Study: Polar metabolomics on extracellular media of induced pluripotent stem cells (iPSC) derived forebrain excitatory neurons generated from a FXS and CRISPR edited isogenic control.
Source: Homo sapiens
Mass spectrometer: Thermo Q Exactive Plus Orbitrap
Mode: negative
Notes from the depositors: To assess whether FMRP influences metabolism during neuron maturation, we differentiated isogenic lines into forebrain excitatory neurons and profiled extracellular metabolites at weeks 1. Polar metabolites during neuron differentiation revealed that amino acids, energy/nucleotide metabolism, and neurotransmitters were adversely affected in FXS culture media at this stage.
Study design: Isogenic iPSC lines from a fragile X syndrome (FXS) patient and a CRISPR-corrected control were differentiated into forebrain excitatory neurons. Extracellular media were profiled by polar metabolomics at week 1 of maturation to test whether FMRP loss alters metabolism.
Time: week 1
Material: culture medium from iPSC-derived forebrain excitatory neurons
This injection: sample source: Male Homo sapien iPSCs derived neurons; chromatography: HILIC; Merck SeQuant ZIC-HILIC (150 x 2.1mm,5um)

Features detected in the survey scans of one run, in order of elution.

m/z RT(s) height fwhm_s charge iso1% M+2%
259.095 303 5.3e4 31 - - -
160.087 303 5.1e4 10 - - -
201.041 303 5.1e4 6 - - -
151.070 303 5.0e4 9 - - -
256.120 303 4.7e4 6 - - -
88.039 303 4.7e4 24 - - -
248.115 303 4.7e4 9 - - -
216.052 303 4.6e4 9 - - -
137.071 303 4.5e4 6 - - -
120.032 303 4.3e4 6 - - -
232.120 303 4.1e4 4 - - -
271.131 303 4.1e4 4 - - -
179.093 303 3.9e4 6 - - -
305.127 303 3.8e4 4 - - -
147.055 304 1.0e5 14 - - -
238.073 304 7.9e4 31 - - -
186.067 304 6.7e4 11 - - -
256.095 304 4.5e4 10 - - -
284.127 304 4.4e4 7 - - -
292.096 304 3.7e4 4 - - -
233.068 304 3.6e4 4 - - -
261.111 304 3.3e4 4 - - -
234.078 304 3.2e4 4 - - -
406.903 304 3.2e4 10 - - -
236.057 304 3.1e4 4 - - -
224.069 304 3.0e4 6 - - -
338.037 306 2.1e5 24 1 13 4
355.136 306 9.6e4 29 - - -
515.107 306 6.7e4 13 1 26 -
143.070 306 5.3e4 49 - - -
164.004 306 4.9e4 7 - - -
170.081 306 4.5e4 19 - - -
135.050 306 3.8e4 6 - - -
117.020 307 2.7e5 7 - - -
164.065 307 2.1e5 6 - - -
230.105 307 1.8e5 4 - - -
217.073 307 1.2e5 34 - - -
251.106 307 1.2e5 27 - - -
212.057 307 1.1e5 33 - - -
269.116 307 9.7e4 6 - - -
248.150 307 9.6e4 22 - - -
207.088 307 7.2e4 17 - - -
217.084 307 6.9e4 6 - - -
227.068 307 6.8e4 30 - - -
188.082 307 6.6e4 13 - - -
241.121 307 6.4e4 3 - - -
206.068 307 6.3e4 20 - - -
258.100 307 6.0e4 30 - - -
126.019 307 5.6e4 27 - - -
175.025 307 5.5e4 6 - - -
242.068 307 5.5e4 20 - - -
280.096 307 5.4e4 30 - - -
273.111 307 5.2e4 10 - - -
245.116 307 5.2e4 10 - - -
139.062 307 5.1e4 7 - - -
168.077 307 5.0e4 10 - - -
186.041 307 4.3e4 10 - - -
178.050 307 4.1e4 13 - - -
260.116 307 3.9e4 6 - - -
167.107 307 3.8e4 17 - - -
211.082 307 3.6e4 6 - - -
242.116 307 3.5e4 4 - - -
539.134 307 3.5e4 16 - - -
244.103 307 3.4e4 4 - - -
234.063 307 3.3e4 4 - - -
174.041 309 8.3e4 17 - - -
195.067 309 6.6e4 17 - - -
211.097 309 5.4e4 29 - - -
103.998 309 4.7e4 23 - - -
151.039 309 4.6e4 13 - - -
136.998 309 4.4e4 11 - - -
96.044 309 3.9e4 14 - - -
94.971 310 6.6e4 32 - - -
310.029 310 3.8e4 13 - - -
350.028 311 6.2e4 14 1 13 -
154.946 311 6.0e4 19 - - -
194.905 311 5.4e4 9 - - -
293.144 313 1.3e5 23 - - -
270.976 313 3.6e4 11 - - -
172.957 314 1.5e5 32 - - -
100.984 314 7.4e4 29 - - -
168.049 314 5.5e4 24 - - -
96.976 314 5.1e4 30 - - -
107.049 314 3.8e4 10 - - -
390.020 314 3.2e4 10 - - -
215.082 314 3.2e4 6 - - -
314.123 316 5.7e4 13 - - -
113.023 316 5.6e4 19 - - -
74.992 316 4.7e4 27 - - -
122.966 316 3.5e4 13 - - -
117.020 317 2.0e5 4 - - -
187.041 317 9.4e4 9 - - -
106.043 317 4.0e4 7 - - -
132.867 317 3.4e4 9 - - -
162.959 319 7.5e4 17 - - -
123.030 319 5.4e4 22 - - -
178.073 319 5.0e4 6 - - -
124.014 319 4.7e4 9 - - -
205.092 319 3.2e4 6 - - -
317.149 319 6.7e4 8 1 16 -
90.970 320 1.2e5 36 - - -
206.046 320 7.5e4 19 - - -
71.013 320 6.6e4 23 - - -
165.018 320 5.4e4 17 - - -
157.086 320 4.8e4 23 - - -
228.932 320 4.5e4 13 - - -
136.039 320 3.8e4 12 - - -
84.044 320 3.6e4 10 - - -
215.140 320 3.5e4 10 - - -
215.064 322 1.1e5 9 - - -
283.164 322 6.9e4 7 - - -
219.077 323 4.2e4 6 - - -
103.039 324 5.8e4 16 - - -
151.039 324 5.6e4 14 - - -
96.968 324 3.4e4 10 - - -
390.168 325 3.0e4 6 - - -
299.066 326 8.6e4 6 - - -
106.043 326 4.6e4 9 - - -
365.038 326 3.0e4 7 - - -
117.020 327 2.2e5 9 - - -
89.013 327 1.7e5 14 - - -
122.071 327 1.5e5 16 - - -
118.004 327 1.0e5 6 - - -
115.014 327 7.5e4 13 - - -
160.070 327 7.4e4 16 - - -
106.036 327 6.7e4 14 - - -
178.073 327 6.7e4 6 - - -
164.057 327 6.5e4 6 - - -
197.058 327 6.5e4 6 - - -
107.060 327 6.4e4 6 - - -
192.077 327 6.3e4 6 - - -
126.030 327 6.3e4 13 - - -
84.019 327 6.2e4 7 - - -
141.020 327 6.1e4 4 - - -
137.071 327 6.1e4 7 - - -
93.044 327 5.9e4 13 - - -
199.081 327 5.8e4 7 - - -
281.116 327 5.8e4 6 - - -
158.081 327 5.7e4 23 - - -
519.155 327 5.3e4 6 - - -
123.067 327 5.2e4 7 - - -
215.105 327 5.1e4 6 - - -
163.050 327 5.1e4 6 - - -
186.067 327 5.0e4 6 - - -
121.059 327 5.0e4 24 - - -
216.052 327 5.0e4 10 - - -
188.046 327 4.9e4 6 - - -
192.088 327 4.9e4 6 - - -
195.067 327 4.8e4 11 - - -
162.041 327 4.7e4 29 - - -
139.061 327 4.7e4 17 - - -
211.082 327 4.6e4 6 - - -
168.041 327 4.6e4 22 - - -
151.070 327 4.5e4 13 - - -
170.071 327 4.4e4 7 - - -
232.120 327 4.1e4 4 - - -
244.897 327 4.0e4 6 - - -
283.132 327 4.0e4 6 - - -
221.067 327 3.7e4 10 - - -
146.060 327 3.3e4 6 - - -
228.100 327 3.0e4 4 - - -
411.057 328 8.6e4 6 - - -
222.077 329 1.9e5 19 - - -
112.050 329 5.2e4 11 - - -
142.050 329 5.1e4 29 - - -
757.253 329 5.1e4 7 - - -
208.062 329 5.0e4 7 - - -
149.071 329 4.6e4 16 - - -
186.041 329 4.2e4 12 - - -
160.087 329 4.2e4 13 - - -
189.089 329 4.0e4 9 - - -
530.240 329 1.1e5 9 1 25 -
79.955 330 2.5e5 6 - - -
94.037 330 4.6e4 23 - - -
196.072 332 2.5e5 16 - - -
79.955 332 6.1e4 27 - - -
513.146 332 3.1e4 9 - - -
106.979 333 1.1e5 9 - - -
735.267 333 5.4e4 6 - - -
97.162 333 5.1e4 6 - - -
236.079 333 3.1e4 9 - - -
275.048 333 3.0e4 4 - - -
214.110 334 4.7e4 14 - - -
117.020 336 1.8e5 7 - - -
229.084 336 9.8e4 3 - - -
237.061 336 9.2e4 8 - - -
337.017 336 7.1e4 14 - - -
113.023 336 5.9e4 7 - - -
163.112 336 5.8e4 40 - - -
269.080 336 5.3e4 7 - - -
237.037 336 5.1e4 4 - - -
434.172 337 2.2e5 12 - - -
299.092 337 1.1e5 7 - - -
237.051 337 1.7e5 6 - - -
479.193 337 6.4e4 9 - - -
228.088 340 1.9e5 8 - - -
133.065 340 1.5e5 214 - - -
191.093 340 1.4e5 6 - - -
253.086 340 1.3e5 8 - - -
240.084 340 1.1e5 6 - - -
97.162 340 1.1e5 7 - - -
171.102 340 9.3e4 6 - - -
130.070 341 1.9e5 4 - - -
251.071 341 1.6e5 7 - - -
293.049 341 1.1e5 18 - - -
95.979 341 1.1e5 43 - - -
136.005 341 9.3e4 8 - - -
473.174 341 8.3e4 11 - - -
241.085 341 8.1e4 9 - - -
238.876 341 8.1e4 6 - - -
253.086 343 1.3e5 7 - - -
193.065 343 1.2e5 14 - - -
237.068 344 2.8e5 13 - - -
106.979 344 1.3e5 7 - - -
97.162 344 1.2e5 7 - - -
241.091 344 1.1e5 14 - - -
164.066 344 7.0e4 6 - - -
277.071 346 1.3e5 13 - - -
93.970 346 9.4e4 18 - - -
115.039 346 8.7e4 50 - - -
87.089 346 6.7e4 8 - - -
238.107 346 1.2e5 13 - - -
317.102 346 7.2e4 8 - - -
237.156 347 7.3e4 8 - - -
260.078 347 5.8e4 11 - - -
223.073 347 9.7e4 6 - - -
449.183 347 5.3e4 21 - - -
237.049 349 1.0e5 5 - - -
237.044 349 1.0e5 14 - - -
237.143 349 9.0e4 7 - - -
237.118 350 6.6e4 10 - - -
140.985 351 9.1e4 11 - - -
162.055 351 6.4e4 26 - - -
182.963 351 6.2e4 6 - - -
94.003 353 2.1e5 13 - - -
113.034 353 1.3e5 17 - - -
163.112 353 6.7e4 6 - - -
237.140 353 5.5e4 7 - - -
226.084 353 5.4e4 7 - - -
215.056 353 4.5e4 9 - - -
117.020 354 2.8e5 7 - - -
135.030 354 2.6e5 7 - - -
76.003 354 2.6e5 10 - - -
212.094 354 2.6e5 14 - - -
200.094 354 2.5e5 16 - - -
161.082 354 2.5e5 14 - - -
134.071 354 2.4e5 19 - - -
164.046 354 2.4e5 16 - - -
100.039 354 2.3e5 14 - - -
185.083 354 2.3e5 16 - - -
152.046 354 2.3e5 17 - - -
158.071 354 2.2e5 14 - - -
174.067 354 2.1e5 14 - - -
162.078 354 2.1e5 16 - - -
183.067 354 2.1e5 21 - - -
97.039 354 2.0e5 14 - - -
135.067 354 2.0e5 7 - - -
196.062 354 2.0e5 14 - - -
191.093 354 2.0e5 13 - - -
165.077 354 1.9e5 7 - - -
120.019 354 1.9e5 14 - - -
130.072 354 1.9e5 11 - - -
164.082 354 1.9e5 14 - - -
203.092 354 1.8e5 29 - - -
139.050 354 1.8e5 6 - - -
142.040 354 1.7e5 14 - - -
199.073 354 1.7e5 9 - - -
243.100 354 1.7e5 7 - - -
155.035 354 1.7e5 17 - - -
200.057 354 1.7e5 14 - - -
147.030 354 1.6e5 13 - - -
159.030 354 1.5e5 14 - - -
170.046 354 1.5e5 7 - - -
176.046 354 1.4e5 16 - - -
185.046 354 1.4e5 7 - - -
110.024 354 1.4e5 14 - - -
150.039 354 1.3e5 11 - - -
98.035 354 1.3e5 6 - - -
176.082 354 1.3e5 21 - - -
182.046 354 1.3e5 7 - - -
140.045 354 1.3e5 14 - - -
154.057 354 1.2e5 16 - - -
158.054 354 1.2e5 11 - - -
242.104 354 1.2e5 14 - - -
178.061 354 1.2e5 20 - - -
94.029 354 1.2e5 29 - - -
177.041 354 1.1e5 7 - - -
117.045 354 1.1e5 13 - - -
257.115 354 1.1e5 6 - - -
104.024 354 1.0e5 13 - - -
267.100 354 1.0e5 9 - - -
164.065 354 1.0e5 6 - - -
176.057 354 1.0e5 20 - - -
251.105 354 9.9e4 14 - - -
229.084 354 9.7e4 14 - - -
137.046 354 9.6e4 14 - - -
253.085 354 9.4e4 11 - - -
94.040 354 9.3e4 16 - - -
201.089 354 9.3e4 19 - - -
170.072 354 9.2e4 7 - - -
244.084 354 9.0e4 7 - - -
230.068 354 8.9e4 6 - - -
232.084 354 8.6e4 7 - - -
197.083 354 8.6e4 19 - - -
188.082 354 8.5e4 6 - - -
735.266 354 8.5e4 7 - - -
115.050 354 8.4e4 19 - - -
207.088 354 7.9e4 14 - - -
79.029 354 7.9e4 16 - - -
282.111 354 7.7e4 6 - - -
190.062 354 7.6e4 6 - - -
263.105 354 6.9e4 6 - - -
212.057 354 6.8e4 27 - - -
95.060 354 6.5e4 10 - - -
84.027 354 6.3e4 6 - - -
244.120 354 6.1e4 6 - - -
264.100 354 6.0e4 7 - - -
252.089 354 5.9e4 6 - - -
253.121 354 5.9e4 7 - - -
226.110 354 5.8e4 7 - - -
245.116 354 5.1e4 3 - - -
294.111 354 4.7e4 9 - - -
236.094 354 3.9e4 7 - - -
548.196 354 2.7e5 9 - - -
281.151 354 4.5e4 83 - - -
278.117 354 4.2e4 13 - - -
158.035 356 1.4e5 14 - - -
213.078 356 1.4e5 14 - - -
126.019 356 8.3e4 16 - - -
269.116 356 6.4e4 6 - - -
242.069 356 5.1e4 4 - - -
270.111 356 4.9e4 7 - - -
248.079 356 3.2e4 10 - - -
277.013 356 3.2e4 3 - - -
226.073 356 9.5e4 6 - - -
224.094 356 9.5e4 7 - - -
310.097 356 8.2e4 11 - - -
227.105 356 7.3e4 17 - - -
130.073 357 5.9e4 7 - - -
500.172 357 5.7e4 9 - - -
413.053 357 3.3e4 10 - - -
448.180 358 2.2e5 41 - - -
79.955 358 1.8e5 10 - - -
204.079 358 8.4e4 13 - - -
757.253 358 7.2e4 9 - - -
513.147 358 6.4e4 14 - - -
130.095 358 6.1e4 9 - - -
190.081 358 3.0e4 6 - - -
489.035 359 5.3e4 7 - - -
603.235 360 2.5e5 10 1 31 7
142.065 360 1.2e5 14 - - -
143.035 360 8.3e4 13 - - -
79.956 360 6.9e4 19 - - -
159.092 360 6.7e4 14 - - -
157.076 360 5.9e4 17 - - -
90.026 360 5.5e4 39 - - -
407.173 360 5.2e4 10 - - -
419.043 360 4.4e4 7 - - -
106.036 360 4.3e4 7 - - -
123.038 360 3.7e4 7 - - -
253.217 360 3.4e4 9 - - -
383.057 360 4.9e4 17 - - -
158.060 361 1.6e5 27 - - -
172.070 361 9.2e4 13 - - -
108.044 361 6.8e4 37 - - -
215.068 361 5.2e4 7 - - -
197.058 361 4.4e4 7 - - -
192.077 361 3.9e4 6 - - -
655.228 362 3.0e4 9 - - -
146.045 363 1.1e5 16 - - -
689.236 363 6.3e4 10 1 43 -
124.990 363 6.0e4 14 - - -
187.081 363 5.1e4 13 - - -
189.089 363 4.7e4 9 - - -
220.084 363 4.0e4 6 - - -
295.050 363 3.7e4 11 - - -
96.968 363 3.6e4 7 - - -
186.067 363 3.5e4 7 - - -
214.092 363 3.4e4 6 - - -
168.049 363 3.4e4 10 - - -
406.903 363 3.2e4 14 - - -
414.171 363 9.8e4 13 - - -
429.155 364 2.0e5 10 1 26 -
341.120 364 1.7e5 14 1 18 -
96.044 364 4.8e4 10 - - -
215.023 364 4.1e4 10 - - -
261.088 364 3.6e4 17 - - -
245.093 364 3.2e4 12 - - -
367.062 364 3.1e4 17 - - -
219.175 364 3.1e4 7 - - -
365.136 364 1.6e5 14 1 18 -
377.048 366 4.7e4 10 1 35 -
96.081 366 4.6e4 10 - - -
138.091 366 4.5e4 13 - - -
234.135 366 1.7e5 14 - - -
451.137 366 3.7e4 12 1 26 -
485.146 366 3.1e4 14 - - -
538.206 367 1.2e5 9 - - -
265.057 367 8.7e4 14 - - -
416.098 367 7.5e4 13 1 16 -
